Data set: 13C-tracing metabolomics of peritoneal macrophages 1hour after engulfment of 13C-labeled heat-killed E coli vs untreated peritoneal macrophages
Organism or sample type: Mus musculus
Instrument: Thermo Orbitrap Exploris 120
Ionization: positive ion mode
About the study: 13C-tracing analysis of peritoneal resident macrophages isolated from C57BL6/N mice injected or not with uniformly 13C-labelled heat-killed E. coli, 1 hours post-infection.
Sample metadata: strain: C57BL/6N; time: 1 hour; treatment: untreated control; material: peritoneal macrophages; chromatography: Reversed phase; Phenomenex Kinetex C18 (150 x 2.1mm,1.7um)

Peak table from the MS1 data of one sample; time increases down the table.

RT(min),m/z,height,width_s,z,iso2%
1.92,546.353,9.3e4,5,-,-
1.92,413.993,6.9e4,1,-,-
1.92,130.533,1.5e6,15,-,-
1.92,215.530,2.6e5,2,-,-
1.92,141.983,1.5e5,11,-,-
1.92,376.233,9.2e4,4,-,-
1.92,165.991,8.7e4,7,-,-
1.92,241.144,7.8e4,6,-,-
1.92,526.293,7.8e4,3,-,-
1.93,524.371,1.3e6,5,1,7
1.93,111.519,7.8e5,14,-,-
1.93,335.106,5.6e5,2,1,-
1.93,160.043,3.4e5,2,-,-
1.93,176.071,2.6e5,2,-,-
1.93,236.043,2.4e5,2,-,-
1.93,351.214,1.7e5,8,-,-
1.93,318.191,1.6e5,1,-,-
1.93,129.536,1.6e5,10,-,-
1.93,330.675,1.4e5,3,-,-
1.93,337.235,1.3e5,8,-,-
1.93,389.251,1.3e5,2,-,-
1.93,544.337,1.3e5,1,-,-
1.93,295.152,1.2e5,4,-,-
1.93,484.268,1.1e5,5,-,-
1.93,219.195,1.0e5,2,-,-
1.93,200.165,1.0e5,1,-,-
1.93,209.013,9.6e4,16,-,-
1.93,353.145,9.5e4,2,-,-
1.93,357.088,8.1e4,1,-,-
1.93,399.764,1.3e6,9,2,-
1.93,90.009,9.3e5,4,-,-
1.93,288.641,7.2e5,2,2,-
1.93,181.988,5.1e5,14,-,-
1.93,434.807,4.7e5,10,-,-
1.93,207.018,2.3e5,12,-,-
1.93,705.589,2.0e5,4,-,-
1.93,441.811,1.9e5,8,-,-
1.93,384.296,1.8e5,2,-,-
1.93,267.617,1.4e5,7,-,-
1.93,398.766,1.2e5,6,-,-
